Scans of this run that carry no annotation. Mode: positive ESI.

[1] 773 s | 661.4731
mz_values = np.array([150.1300, 171.0641, 205.0859, 231.2187, 244.1355, 245.1572, 251.0927, 269.1025, 273.1690, 290.2863, 291.2861, 296.3430, 437.2209, 438.2858, 477.3167, 490.3950, 495.2728, 549.3482, 550.3611, 604.4675, 612.6508, 657.4044, 657.5872, 658.5038, 658.6076, 659.4675, 659.6173, 661.4659])
intensity_values = np.array([45, 51, 45, 46, 74, 58, 130, 284, 46, 93, 49, 65, 82, 44, 94, 45, 53, 56, 54, 72, 49, 44, 49, 173, 74, 163, 46, 999])

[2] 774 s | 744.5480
mz_values = np.array([187.0748, 189.0913, 205.0866, 215.0702, 223.0961, 233.0814, 251.0922, 252.0945, 269.1024, 270.1045, 290.1368, 308.1503, 463.2295, 515.3328, 572.3916, 575.3541, 576.3587, 627.4590, 630.3965, 632.4116, 635.3742, 636.3789, 684.5154, 685.5216, 687.4808, 688.4855, 742.5195, 744.5382])
intensity_values = np.array([123, 63, 206, 68, 162, 504, 999, 136, 848, 78, 61, 114, 104, 149, 138, 342, 91, 100, 64, 94, 168, 58, 174, 87, 546, 182, 171, 822])

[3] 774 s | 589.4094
mz_values = np.array([105.0674, 121.9279, 146.1126, 194.1203, 228.1517, 265.1847, 310.3046, 314.1446, 334.2634, 386.2267, 495.3626, 554.6711, 586.4543, 586.5379, 586.6337, 587.4040, 589.4020])
intensity_values = np.array([10, 15, 20, 14, 10, 13, 28, 14, 14, 17, 10, 14, 15, 14, 10, 20, 999])

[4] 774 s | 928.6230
mz_values = np.array([282.1842, 298.1788, 299.1817, 308.1609, 310.1835, 317.1748, 326.1750, 327.1804, 336.1612, 344.1880, 345.1915, 354.1685, 372.1805, 373.1814, 390.1916, 391.1916, 568.2065, 696.4432, 698.4644, 756.4633, 808.5631, 816.5023, 868.5900, 869.5991, 870.6061, 924.5302, 925.5458, 928.6117])
intensity_values = np.array([29, 38, 25, 26, 30, 35, 101, 32, 25, 81, 41, 42, 159, 33, 157, 56, 32, 26, 25, 66, 34, 33, 125, 74, 58, 40, 31, 999])

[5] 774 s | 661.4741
mz_values = np.array([187.0764, 196.1260, 207.0663, 223.0967, 233.0824, 244.1336, 251.0911, 260.1228, 262.2522, 269.1053, 273.1935, 280.2645, 290.3102, 308.2960, 309.1521, 477.3313, 489.3226, 491.3242, 549.3331, 570.3734, 624.6172, 642.6172, 644.6336, 658.4334, 658.4885, 659.4669, 659.6137, 661.4654])
intensity_values = np.array([51, 60, 50, 56, 81, 66, 146, 75, 50, 159, 55, 44, 49, 49, 44, 68, 66, 48, 115, 48, 74, 86, 56, 43, 76, 166, 135, 999])

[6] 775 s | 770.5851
mz_values = np.array([68.9946, 122.0968, 136.1183, 146.1187, 147.1216, 233.0818, 245.0835, 263.0934, 269.0983, 289.0723, 307.0786, 340.2185, 381.1561, 399.1686, 421.1564, 494.2839, 511.2800, 551.2913, 623.4109, 662.3691, 663.4008, 727.5552, 766.6619, 767.3265, 767.6148, 768.6331, 768.8423, 770.5803])
intensity_values = np.array([164, 212, 156, 317, 242, 142, 161, 161, 274, 150, 193, 134, 142, 172, 134, 188, 255, 212, 290, 148, 362, 137, 158, 166, 169, 180, 166, 999])

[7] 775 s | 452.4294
mz_values = np.array([137.1319, 157.0998, 186.0906, 202.1534, 229.0720, 274.2512, 298.2569, 302.2872, 407.2402, 450.3286, 450.3979, 452.4247])
intensity_values = np.array([126, 83, 85, 87, 122, 98, 82, 106, 83, 143, 208, 999])

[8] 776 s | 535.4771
mz_values = np.array([263.2046, 281.2939, 282.2794, 296.2224, 299.3004, 333.1581, 334.1287, 425.3314, 532.5453, 533.3408, 533.4137, 533.4806, 533.7997])
intensity_values = np.array([526, 999, 753, 561, 464, 578, 534, 534, 386, 403, 578, 648, 438])

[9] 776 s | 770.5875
mz_values = np.array([191.1044, 217.0828, 233.0813, 235.1047, 251.0906, 269.1031, 289.0677, 307.0922, 336.1567, 381.1484, 391.2867, 437.2135, 477.3128, 511.2982, 512.3008, 533.2666, 550.4102, 551.3949, 589.3354, 623.4157, 645.4034, 646.4046, 663.4076, 664.4082, 701.4390, 754.5328, 767.6163, 768.6010])
intensity_values = np.array([172, 195, 270, 169, 254, 215, 306, 228, 192, 358, 218, 286, 160, 303, 169, 185, 176, 153, 205, 247, 316, 185, 999, 325, 218, 247, 472, 257])

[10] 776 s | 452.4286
mz_values = np.array([120.0840, 133.0842, 146.0954, 170.1179, 286.2437, 298.2506, 310.2571, 313.2697, 326.2893, 327.2771, 375.1642, 413.2693, 435.2197, 450.1897, 452.4240])
intensity_values = np.array([73, 65, 61, 201, 65, 64, 54, 62, 122, 72, 114, 176, 119, 73, 999])

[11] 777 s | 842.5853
mz_values = np.array([122.0958, 272.1648, 273.1514, 282.1496, 283.1469, 300.1585, 318.1700, 319.1688, 328.1536, 346.1655, 347.1682, 364.1731, 365.1758, 498.2790, 503.2412, 587.3541, 610.4036, 670.4264, 671.4297, 672.4451, 722.5307, 730.4421, 731.4495, 782.5519, 783.5544, 839.6042, 840.6102, 842.5727])
intensity_values = np.array([40, 45, 35, 58, 20, 133, 144, 22, 48, 245, 61, 92, 42, 27, 37, 22, 26, 95, 31, 20, 49, 39, 29, 136, 82, 37, 20, 999])

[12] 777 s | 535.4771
mz_values = np.array([179.1045, 212.1429, 281.2931, 282.2775, 283.2764, 336.8019, 487.8925, 489.7988, 532.4424, 532.5024, 533.5427])
intensity_values = np.array([331, 360, 366, 999, 378, 389, 355, 442, 424, 232, 221])

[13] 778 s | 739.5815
mz_values = np.array([216.1390, 234.1514, 244.1316, 248.1267, 251.0930, 262.1433, 269.0981, 290.1389, 306.1366, 308.1498, 311.1122, 381.2262, 424.2778, 458.2485, 460.2628, 463.3028, 489.3203, 520.2972, 550.4102, 570.3754, 572.3898, 575.4218, 576.4312, 608.4077, 630.3917, 632.4085, 682.4945, 684.5143])
intensity_values = np.array([207, 288, 586, 298, 604, 568, 236, 320, 222, 999, 224, 322, 201, 197, 286, 215, 284, 238, 260, 298, 685, 495, 276, 254, 499, 719, 377, 973])

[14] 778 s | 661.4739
mz_values = np.array([133.0642, 151.0744, 161.0611, 179.0702, 197.0804, 207.0646, 219.1354, 225.0758, 226.0788, 262.2515, 265.0666, 290.2838, 325.0877, 377.1923, 378.1960, 419.2013, 437.2146, 438.2171, 489.3156, 490.3230, 549.3395, 550.3411, 551.3467, 552.3410, 601.4437, 602.4442, 658.5001, 659.4932])
intensity_values = np.array([35, 146, 34, 258, 190, 95, 46, 668, 72, 33, 46, 49, 78, 188, 49, 49, 498, 90, 116, 34, 999, 329, 89, 36, 95, 50, 50, 72])

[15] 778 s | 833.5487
mz_values = np.array([203.1052, 231.1003, 233.1205, 249.1114, 259.0970, 260.0985, 272.1632, 277.1083, 278.1121, 294.3101, 295.1172, 297.1180, 313.1329, 316.1578, 334.1607, 346.1660, 364.1737, 476.3007, 553.2766, 648.4354, 661.3975, 760.5590, 770.5541, 829.5891, 830.5770, 831.1169, 831.5822, 831.6709])
intensity_values = np.array([220, 228, 176, 244, 344, 330, 170, 847, 294, 172, 753, 174, 184, 204, 262, 485, 445, 216, 474, 154, 184, 222, 154, 316, 691, 176, 999, 204])

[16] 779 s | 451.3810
mz_values = np.array([120.0768, 146.0954, 165.1606, 170.1175, 172.0429, 186.0940, 247.2359, 298.2555, 413.2604, 448.3726, 449.2023, 449.3486, 449.3843])
intensity_values = np.array([388, 427, 394, 256, 250, 375, 282, 526, 394, 263, 999, 289, 453])

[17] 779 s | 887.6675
mz_values = np.array([280.1062, 290.1333, 311.0968, 428.0998, 529.3632, 540.2114, 548.2640, 549.2617, 607.2528, 608.3163, 609.2792, 610.3107, 661.4591, 663.4092, 712.3765, 775.5352, 777.5383, 827.5613, 828.5582, 831.5760, 833.6937, 883.5146, 883.6922, 884.5135, 885.1664, 885.5361])
intensity_values = np.array([414, 500, 289, 269, 401, 434, 933, 532, 473, 256, 999, 328, 460, 887, 598, 585, 355, 289, 696, 361, 302, 401, 361, 375, 296, 828])

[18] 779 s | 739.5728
mz_values = np.array([205.0867, 244.1308, 251.0908, 262.1401, 266.1383, 272.1332, 280.1549, 290.1360, 306.1381, 308.1490, 309.1528, 381.2327, 382.2368, 460.2605, 550.4067, 553.3724, 570.3763, 572.3903, 575.4251, 576.4282, 630.3945, 632.4059, 682.4990, 683.4989, 684.5161, 736.5049, 737.4819, 737.6059])
intensity_values = np.array([337, 445, 590, 240, 242, 225, 280, 357, 410, 949, 287, 497, 260, 235, 272, 320, 265, 252, 477, 415, 222, 999, 240, 270, 514, 277, 237, 275])

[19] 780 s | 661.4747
mz_values = np.array([151.0753, 161.0592, 179.0706, 189.0549, 197.0819, 207.0658, 208.0712, 225.0765, 226.0791, 243.0864, 265.0692, 377.1939, 378.1969, 419.2046, 434.2493, 437.2147, 438.2192, 489.3180, 490.3197, 546.3750, 549.3409, 550.3419, 551.3452, 601.4453, 602.4473, 658.5005, 659.5027, 661.4661])
intensity_values = np.array([11, 23, 33, 14, 22, 55, 8, 221, 22, 8, 11, 51, 12, 13, 8, 76, 18, 63, 24, 8, 180, 60, 12, 71, 28, 47, 26, 999])

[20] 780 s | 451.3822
mz_values = np.array([224.1710, 256.2027, 303.1528, 312.2720, 326.2850, 408.3334, 429.6985, 449.2000, 449.3789])
intensity_values = np.array([398, 307, 398, 391, 727, 307, 419, 999, 468])

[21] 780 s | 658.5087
mz_values = np.array([133.0645, 151.0738, 161.0597, 179.0703, 189.0545, 197.0801, 207.0651, 225.0761, 226.0797, 243.0850, 355.2133, 377.1936, 432.2361, 437.2146, 467.3341, 468.3404, 489.3178, 490.3194, 544.3613, 545.3660, 546.3751, 547.3776, 549.3393, 550.3431, 601.4446, 602.4520, 656.4839, 658.5006])
intensity_values = np.array([60, 106, 130, 283, 74, 120, 264, 999, 99, 111, 74, 301, 68, 237, 151, 65, 364, 73, 67, 57, 164, 54, 661, 149, 317, 99, 344, 543])

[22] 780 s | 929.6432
mz_values = np.array([108.0817, 128.1138, 280.1767, 295.1461, 325.0915, 326.1741, 344.1777, 345.1872, 372.1783, 380.3549, 390.1931, 433.2099, 451.2301, 456.4639, 605.4506, 646.2551, 658.4949, 662.4407, 675.4975, 816.5186, 868.5858, 869.2887, 869.6127, 870.6159, 925.5200, 927.5244, 927.7416, 929.6327])
intensity_values = np.array([107, 68, 64, 91, 62, 127, 110, 91, 148, 64, 145, 72, 70, 81, 71, 100, 73, 83, 62, 69, 131, 73, 145, 108, 69, 74, 84, 999])

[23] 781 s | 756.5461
mz_values = np.array([107.0739, 118.1253, 122.0964, 228.1334, 247.1379, 256.1333, 274.1403, 275.1429, 284.1321, 292.1493, 293.1566, 302.1405, 318.1737, 320.1506, 321.1504, 322.1581, 325.0898, 364.1743, 472.2663, 584.3879, 585.3979, 644.4164, 645.4463, 696.5120, 697.5234, 698.5297, 754.0452, 756.5368])
intensity_values = np.array([31, 51, 130, 50, 31, 86, 57, 33, 30, 67, 29, 82, 29, 225, 76, 38, 41, 32, 39, 122, 28, 63, 77, 53, 31, 34, 41, 999])

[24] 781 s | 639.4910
mz_values = np.array([103.8562, 133.0653, 151.0788, 161.0590, 165.1252, 179.0702, 180.0690, 189.0538, 197.0806, 207.0654, 208.0686, 225.0763, 226.0775, 243.0862, 244.0902, 262.2472, 263.2568, 264.1255, 282.1308, 337.1999, 355.2108, 356.2163, 467.3351, 468.3392, 504.4223, 617.6079, 636.5470, 637.4786])
intensity_values = np.array([30, 38, 48, 223, 40, 379, 49, 145, 58, 233, 59, 999, 123, 281, 75, 31, 40, 110, 51, 62, 351, 132, 191, 64, 40, 35, 34, 39])

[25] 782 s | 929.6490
mz_values = np.array([122.0948, 225.0771, 314.1356, 344.1870, 349.1630, 350.1584, 355.1695, 372.1793, 373.1834, 390.1922, 564.3653, 565.3873, 592.2586, 647.2248, 661.4738, 675.4808, 736.5210, 756.4664, 816.4885, 817.5158, 847.6505, 848.6501, 848.7188, 868.5616, 869.6114, 870.6199, 927.5476, 927.7043])
intensity_values = np.array([535, 571, 250, 238, 274, 274, 351, 999, 351, 482, 244, 339, 309, 274, 351, 720, 369, 232, 250, 280, 303, 303, 345, 512, 844, 559, 351, 327])

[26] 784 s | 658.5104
mz_values = np.array([151.0749, 161.0606, 179.0710, 189.0563, 197.0817, 207.0662, 225.0770, 226.0802, 243.0879, 262.2546, 355.2153, 377.1952, 378.1985, 434.2515, 435.2556, 437.2143, 489.3194, 490.3235, 546.3779, 547.3790, 549.3397, 550.3453, 601.4440, 602.4468, 642.6144, 655.5128, 656.4868, 658.5038])
intensity_values = np.array([28, 77, 142, 51, 62, 324, 872, 82, 66, 37, 25, 122, 48, 113, 40, 63, 331, 62, 296, 138, 208, 55, 280, 79, 35, 31, 44, 999])

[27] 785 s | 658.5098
mz_values = np.array([161.0607, 179.0706, 181.0873, 197.0815, 207.0652, 208.0693, 225.0768, 226.0781, 262.2543, 293.1728, 337.2028, 377.1929, 416.2449, 434.2499, 437.2191, 438.2208, 467.3374, 489.3172, 490.3248, 546.3777, 547.3797, 549.3403, 550.3403, 601.4431, 602.4459, 642.6124, 656.4914, 658.5037])
intensity_values = np.array([85, 156, 42, 67, 306, 45, 999, 79, 74, 40, 64, 113, 43, 102, 51, 48, 58, 225, 54, 209, 68, 319, 48, 170, 66, 37, 49, 659])

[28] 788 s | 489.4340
mz_values = np.array([119.0876, 120.0771, 218.0539, 451.6833, 486.4703, 486.8507, 487.3116, 487.3555, 487.4242, 487.4670, 489.4282])
intensity_values = np.array([19, 18, 15, 13, 30, 26, 22, 29, 19, 23, 999])

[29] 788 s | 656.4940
mz_values = np.array([179.0672, 207.0658, 225.0753, 233.2295, 262.2516, 276.1698, 337.1965, 377.1916, 416.2409, 432.2293, 433.2406, 434.2488, 435.2546, 437.2239, 450.3307, 467.3350, 469.4581, 489.3222, 544.3589, 545.3664, 546.3687, 549.3403, 642.6146, 653.4569, 653.4928, 653.5685, 654.4703, 656.4852])
intensity_values = np.array([118, 238, 423, 78, 274, 86, 88, 88, 112, 219, 79, 90, 104, 103, 105, 108, 81, 172, 367, 88, 90, 183, 268, 85, 107, 97, 149, 999])

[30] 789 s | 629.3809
mz_values = np.array([122.0998, 215.1636, 282.2481, 325.2469, 343.8282, 371.1856, 404.2485, 547.4161, 616.6066, 626.4294, 626.6092, 627.3159, 627.4800, 627.5280])
intensity_values = np.array([382, 842, 417, 408, 538, 365, 365, 530, 669, 634, 347, 365, 721, 999])

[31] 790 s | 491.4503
mz_values = np.array([489.4301, 491.4459])
intensity_values = np.array([552, 999])

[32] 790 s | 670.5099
mz_values = np.array([149.0923, 167.0816, 177.0941, 178.1034, 193.1244, 209.1537, 260.2386, 265.1778, 316.1181, 334.1264, 337.2484, 409.2913, 428.2403, 429.2321, 446.2534, 447.2498, 447.2782, 481.3527, 495.4271, 497.3811, 558.3754, 559.3794, 560.3781, 629.3751, 668.4708, 668.5106, 668.6263, 670.5032])
intensity_values = np.array([46, 37, 50, 38, 30, 38, 54, 27, 49, 25, 44, 47, 26, 25, 230, 75, 87, 26, 36, 44, 138, 182, 60, 31, 39, 33, 37, 999])

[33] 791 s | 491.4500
mz_values = np.array([95.0864, 149.1355, 407.7210, 429.4156, 489.4280, 491.4438])
intensity_values = np.array([14, 16, 15, 11, 269, 999])

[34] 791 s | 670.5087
mz_values = np.array([114.0865, 260.2415, 334.1286, 339.2450, 428.2313, 446.2531, 447.2625, 558.3792, 559.3752, 654.6233, 668.6425, 670.5014])
intensity_values = np.array([81, 129, 58, 89, 60, 92, 51, 135, 83, 54, 58, 999])

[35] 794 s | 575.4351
mz_values = np.array([100.0751, 199.0606, 333.1671, 351.1803, 352.1849, 384.4510, 463.3031, 464.3018, 465.3156, 572.3616, 572.4606, 573.3939, 573.4399, 575.4295])
intensity_values = np.array([13, 9, 18, 57, 18, 13, 122, 37, 18, 12, 14, 20, 14, 999])

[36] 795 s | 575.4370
mz_values = np.array([239.0548, 333.1674, 334.1651, 351.1793, 352.1795, 463.3050, 464.3095, 465.3063, 573.3997, 573.4354, 575.4301])
intensity_values = np.array([8, 17, 6, 52, 9, 148, 27, 11, 7, 8, 999])

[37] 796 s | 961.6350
mz_values = np.array([122.0963, 285.1075, 303.1223, 313.1079, 321.1243, 322.1397, 323.1370, 331.1159, 349.1297, 350.1329, 352.1500, 360.1810, 367.1351, 388.1747, 406.1895, 423.1977, 494.2977, 842.5848, 846.5696, 898.6357, 899.6479, 901.5961, 902.6130, 957.6465, 958.0863, 958.6566, 959.6675, 961.6243])
intensity_values = np.array([64, 61, 107, 59, 107, 59, 77, 124, 210, 76, 71, 150, 81, 143, 86, 119, 85, 91, 66, 104, 84, 164, 129, 191, 64, 999, 561, 957])

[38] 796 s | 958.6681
mz_values = np.array([219.1496, 257.1103, 280.1680, 285.1143, 287.1266, 303.1198, 321.1312, 331.1200, 349.1294, 350.1339, 351.1234, 367.1400, 405.1956, 406.1950, 423.2018, 439.2292, 674.3961, 785.4980, 841.5587, 842.5859, 847.5398, 898.6360, 899.6472, 901.5970, 902.6113, 955.5362, 956.6396, 958.6638])
intensity_values = np.array([49, 70, 46, 53, 77, 68, 186, 66, 341, 68, 43, 74, 65, 76, 56, 52, 67, 59, 61, 75, 52, 109, 65, 71, 47, 44, 327, 999])

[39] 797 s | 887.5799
mz_values = np.array([459.2138, 484.2205, 485.2361, 503.2394, 504.2417, 513.2327, 515.2417, 531.2372, 532.2416, 533.2444, 536.2388, 541.2236, 548.2399, 549.2471, 550.2520, 558.2263, 559.2292, 560.2314, 590.2491, 591.2588, 592.2617, 593.2618, 608.2575, 609.2687, 610.2731, 611.2745, 869.5504, 870.5619])
intensity_values = np.array([22, 24, 32, 71, 27, 33, 53, 299, 82, 24, 39, 33, 145, 191, 95, 28, 190, 110, 40, 999, 490, 135, 197, 572, 225, 64, 54, 36])

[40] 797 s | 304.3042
mz_values = np.array([91.0535, 91.0675, 194.0450, 212.2345, 213.2419, 267.7439, 304.2998])
intensity_values = np.array([38, 38, 40, 143, 33, 42, 999])

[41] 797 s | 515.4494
mz_values = np.array([237.1115, 471.7856, 497.3699, 512.2456, 512.4002, 512.5024, 513.1876, 513.3317, 513.4150])
intensity_values = np.array([359, 421, 342, 368, 386, 832, 368, 429, 999])

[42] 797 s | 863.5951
mz_values = np.array([146.1181, 173.1004, 245.0793, 247.0952, 252.0988, 265.1060, 271.0973, 275.0915, 277.1086, 283.1111, 293.1014, 305.1037, 309.0965, 311.1129, 312.1143, 333.0970, 351.1087, 361.1631, 519.2855, 691.4316, 693.4922, 801.5432, 803.5588, 804.5711, 859.6907, 859.7167, 861.5651, 863.5840])
intensity_values = np.array([100, 66, 112, 117, 85, 76, 89, 80, 76, 92, 179, 91, 183, 306, 110, 91, 170, 97, 77, 227, 64, 90, 89, 71, 70, 84, 693, 999])

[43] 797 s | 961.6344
mz_values = np.array([257.1188, 267.1003, 285.1106, 286.1179, 303.1204, 331.1164, 342.1657, 349.1276, 350.1294, 360.1824, 367.1360, 388.1773, 405.1881, 406.1891, 407.1870, 423.2090, 786.5123, 789.4738, 838.5981, 898.6307, 899.6349, 901.6044, 902.6002, 957.6365, 958.6611, 958.7579, 959.6599, 961.6202])
intensity_values = np.array([51, 58, 46, 55, 75, 85, 51, 282, 56, 79, 129, 100, 100, 134, 49, 69, 71, 57, 54, 66, 80, 104, 137, 121, 792, 52, 582, 999])

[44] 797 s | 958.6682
mz_values = np.array([267.1064, 285.1098, 303.1193, 304.1256, 305.2056, 313.1109, 314.1770, 321.1270, 324.1518, 331.1190, 349.1289, 350.1292, 367.1356, 370.1623, 388.1765, 405.1815, 406.1859, 407.1921, 423.1987, 519.2900, 729.4658, 786.5010, 898.6390, 899.6535, 901.5970, 902.6080, 956.6390, 958.6541])
intensity_values = np.array([64, 50, 118, 56, 43, 70, 44, 47, 57, 95, 237, 71, 155, 61, 69, 50, 113, 49, 67, 48, 60, 85, 97, 62, 157, 67, 355, 999])

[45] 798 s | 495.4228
mz_values = np.array([198.1444, 216.1736, 492.4401, 493.1854, 493.2248, 493.3957, 495.4160])
intensity_values = np.array([43, 84, 30, 32, 59, 110, 999])

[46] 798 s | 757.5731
mz_values = np.array([122.0968, 146.1212, 207.1439, 247.1327, 256.1399, 264.2708, 274.1451, 320.1089, 320.1519, 336.1262, 355.0651, 433.2450, 441.3016, 449.2609, 452.4240, 515.3821, 516.3854, 543.3705, 561.3743, 584.4122, 645.4481, 646.4377, 647.4772, 696.5328, 753.5081, 755.6672, 756.0435, 757.5630])
intensity_values = np.array([35, 31, 32, 44, 40, 41, 26, 41, 88, 29, 29, 26, 36, 26, 26, 168, 50, 30, 29, 33, 130, 33, 28, 41, 26, 41, 43, 999])

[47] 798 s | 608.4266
mz_values = np.array([119.0851, 165.0891, 278.2900, 305.0145, 340.3231, 368.3463, 406.3977, 490.4992, 491.5022, 587.4785, 591.5871, 605.4209, 605.4984, 605.5446, 606.4106, 606.4742, 606.5262, 606.8881])
intensity_values = np.array([252, 482, 243, 274, 535, 398, 221, 999, 287, 261, 168, 420, 323, 332, 203, 477, 186, 190])

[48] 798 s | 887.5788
mz_values = np.array([459.2148, 460.2267, 503.2418, 513.2358, 515.2436, 516.2393, 521.2573, 531.2378, 532.2384, 533.2418, 536.2401, 548.2397, 549.2479, 550.2551, 559.2311, 560.2328, 561.2394, 590.2538, 591.2585, 592.2612, 593.2662, 594.2598, 608.2631, 609.2685, 610.2739, 611.2713, 869.5558, 870.5506])
intensity_values = np.array([30, 22, 45, 25, 49, 31, 24, 227, 88, 34, 33, 65, 179, 47, 174, 99, 27, 31, 999, 380, 75, 28, 170, 464, 156, 55, 35, 36])

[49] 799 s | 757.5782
mz_values = np.array([150.1472, 172.1085, 223.0740, 250.2266, 264.2710, 266.9941, 301.1113, 329.3070, 371.1051, 377.2382, 388.2567, 403.2451, 431.2496, 432.2353, 433.2278, 515.3805, 516.3879, 518.3903, 533.3093, 543.3637, 645.4486, 646.4476, 647.4556, 754.4855, 754.6507, 754.6992, 755.4439, 755.6046])
intensity_values = np.array([162, 208, 162, 170, 321, 162, 275, 173, 229, 202, 200, 162, 378, 381, 386, 494, 281, 205, 354, 205, 999, 532, 192, 162, 478, 240, 229, 178])

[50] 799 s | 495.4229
mz_values = np.array([193.0766, 244.2097, 387.8415, 411.3961, 492.4525, 492.9483, 493.2107, 493.2839, 493.4076])
intensity_values = np.array([382, 302, 370, 333, 622, 475, 296, 388, 999])

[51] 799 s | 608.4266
mz_values = np.array([146.1207, 177.1585, 252.2710, 337.3202, 369.3449, 490.5008, 491.4937, 605.3843, 605.4171, 605.4976, 606.4119, 606.5609, 606.6765, 606.8656])
intensity_values = np.array([186, 153, 171, 219, 160, 554, 222, 244, 999, 146, 204, 164, 193, 160])

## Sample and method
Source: Cyanobacteria
Acquired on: maXis
Preparation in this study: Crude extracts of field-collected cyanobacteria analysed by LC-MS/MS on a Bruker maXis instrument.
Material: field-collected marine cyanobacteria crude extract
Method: maXis LC-MS/MS
Data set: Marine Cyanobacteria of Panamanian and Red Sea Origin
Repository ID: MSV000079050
